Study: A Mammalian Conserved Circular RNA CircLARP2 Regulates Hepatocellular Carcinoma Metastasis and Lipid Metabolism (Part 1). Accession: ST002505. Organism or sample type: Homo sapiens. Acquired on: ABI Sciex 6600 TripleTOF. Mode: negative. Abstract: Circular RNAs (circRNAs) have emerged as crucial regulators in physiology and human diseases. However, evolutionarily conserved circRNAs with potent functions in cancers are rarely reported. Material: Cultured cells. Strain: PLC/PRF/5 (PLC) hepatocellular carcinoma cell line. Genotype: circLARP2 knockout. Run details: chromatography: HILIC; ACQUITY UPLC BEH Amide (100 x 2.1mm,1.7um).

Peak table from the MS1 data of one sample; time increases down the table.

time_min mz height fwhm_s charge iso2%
11.57 740.5582 4.2e5 11 - -
11.57 844.5502 4.2e5 8 1 -
11.57 1556.1421 2.6e5 4 - -
11.57 856.5050 2.4e5 8 - -
11.58 1538.1578 7.7e5 6 1 -
11.58 878.6309 3.3e5 10 - -
11.58 896.6400 2.9e5 11 - -
11.58 1511.1873 2.6e5 4 - -
11.58 726.9196 2.6e5 8 - -
11.60 764.5599 6.6e5 13 - -
11.60 874.5824 6.0e5 5 - -
11.60 943.6299 2.5e5 10 1 -
11.61 897.6377 5.6e5 6 1 -
11.61 942.6914 4.5e5 6 1 -
11.61 1485.1689 3.0e5 6 1 -
11.61 1557.1561 2.4e5 5 - -
11.61 1580.2133 2.2e5 5 - -
11.61 705.5563 1.9e5 9 - -
11.63 1594.2061 9.8e5 8 1 45
11.63 916.6767 4.9e5 7 1 -
11.63 1564.1740 3.5e5 11 1 -
11.63 1578.2080 3.1e5 8 - -
11.65 1617.2561 8.9e5 8 1 59
11.65 742.5787 4.7e5 11 - -
11.65 1484.9243 2.0e5 5 1 -
11.65 854.6302 1.9e5 5 - -
11.65 824.5836 1.9e5 15 - -
11.66 704.5500 9.7e5 17 - -
11.66 1491.1570 5.3e5 11 1 -
11.66 960.6746 3.0e5 10 - -
11.68 1591.2360 1.1e6 8 1 50
11.68 1604.2215 3.0e5 13 1 82
11.68 1399.1027 2.4e5 8 - -
11.68 1249.8227 2.0e5 5 1 -
11.68 861.6722 1.8e5 11 - -
11.70 892.6453 6.1e5 9 1 -
11.70 1688.2089 5.5e5 10 1 59
11.70 1540.1670 5.1e5 15 1 65
11.70 1590.2037 3.5e5 9 - -
11.70 1629.2258 2.0e5 9 1 -
11.71 1672.2555 7.7e5 9 1 70
11.71 962.5702 5.6e5 15 - -
11.71 1714.2252 4.1e5 9 1 -
11.71 773.5372 3.9e5 12 - -
11.71 859.1714 2.3e5 5 - -
11.73 822.5838 6.0e5 16 1 -
11.73 968.7074 4.0e5 7 - -
11.73 1566.1927 3.0e5 15 1 -
11.73 208.2795 1.2e5 9 - -
11.74 849.6002 4.3e5 20 1 -
11.74 961.6771 2.1e5 8 - -
11.76 1014.7125 1.2e6 11 1 24
11.76 866.6298 1.2e6 10 1 -
11.76 1669.2873 6.4e5 7 1 50
11.76 963.5717 3.4e5 14 - -
11.76 598.5442 2.4e5 6 - -
11.76 719.5814 2.0e5 10 - -
11.77 688.5303 1.2e6 11 1 -
11.77 568.5327 7.4e5 7 - -
11.77 882.6240 5.2e5 7 1 -
11.77 1205.7918 2.5e5 8 - -
11.77 845.6002 1.8e5 16 - -
11.77 925.6564 1.7e5 11 - -
11.79 923.6518 8.9e5 14 - -
11.79 988.6988 8.4e5 6 - -
11.79 942.6918 2.7e5 7 - -
11.79 990.7053 1.5e5 6 - -
11.81 1582.1829 6.2e5 9 1 60
11.81 1579.2161 4.1e5 10 1 51
11.81 1538.1237 3.3e5 5 1 -
11.81 898.5155 2.5e5 6 - -
11.81 768.9418 2.2e5 6 - -
11.81 1502.1572 2.0e5 8 1 -
11.82 1553.1988 2.6e5 6 1 -
11.82 934.6593 2.5e5 10 1 -
11.82 943.6307 2.4e5 5 - -
11.82 1609.2029 1.6e5 4 1 -
11.82 768.1574 1.6e5 6 - -
11.82 763.5715 1.4e5 13 - -
11.82 1485.1124 9.6e4 4 - -
11.84 897.6363 6.3e5 8 1 21
11.84 788.5848 4.1e5 21 1 -
11.84 968.5869 2.8e5 18 1 -
11.86 1164.7668 1.2e6 7 1 25
11.86 828.6177 1.1e6 8 - -
11.86 821.5947 8.4e5 4 - -
11.86 744.5941 6.8e5 8 1 -
11.86 924.6539 4.2e5 14 - -
11.86 694.6015 2.5e5 5 - -
11.86 1528.1709 2.4e5 9 - -
11.86 988.5829 2.3e5 14 1 -
11.86 782.6103 2.1e5 11 - -
11.86 1118.7600 1.4e5 7 1 -
11.86 959.6060 1.3e5 5 - -
11.86 748.5295 1.2e5 14 - -
11.86 1740.2420 1.2e5 7 - -
11.86 722.5148 1.1e5 11 - -
11.87 790.5761 7.7e5 4 1 -
11.87 870.5661 3.9e5 7 1 -
11.87 916.6475 2.4e5 7 - -
